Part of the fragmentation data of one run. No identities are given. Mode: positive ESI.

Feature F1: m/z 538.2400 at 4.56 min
# m/z	RelativeIntensity (%)
68.9545	2
70.0655	2
86.0963	4
115.9946	2
116.1225	2
120.0812	3
124.9710	2
129.1036	3
148.0041	100
300.2264	3
395.2557	18
413.2654	17
419.8236	3
484.2502	12
502.2566	5
520.2463	13

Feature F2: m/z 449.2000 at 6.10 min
# m/z	RelativeIntensity (%)
136.9315	21
154.9417	39
172.9525	100
190.9631	27
192.9592	4
210.9684	52
228.9790	51
246.9897	5
261.3278	3
393.1747	5
431.1879	4
449.1987	98

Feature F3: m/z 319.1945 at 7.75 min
# m/z	RelativeIntensity (%)
56.9653	12
65.9112	2
71.9521	4
104.0628	2
288.7232	3
319.1943	100

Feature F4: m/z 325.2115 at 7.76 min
# m/z	RelativeIntensity (%)
62.0604	12
184.8888	6
325.2123	100

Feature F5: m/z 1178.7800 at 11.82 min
# m/z	RelativeIntensity (%)
90.9768	34
109.9656	5
158.9643	34
194.1188	6
226.9520	100
339.2343	6
362.9286	10
363.2010	6
501.7383	6

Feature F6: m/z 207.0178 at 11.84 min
# m/z	RelativeIntensity (%)
115.9642	100
116.9719	6
133.9748	34
156.9907	3
165.1137	3
165.9912	7
184.0017	11

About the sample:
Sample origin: Mus musculus
MS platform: Q Exactive
Study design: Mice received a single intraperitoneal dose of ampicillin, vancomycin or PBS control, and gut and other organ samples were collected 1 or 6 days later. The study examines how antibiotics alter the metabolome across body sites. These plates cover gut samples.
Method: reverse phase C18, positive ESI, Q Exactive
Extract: methanol-water (1:1)
Study: ABX 3D Mouse Plates 1-16
Repository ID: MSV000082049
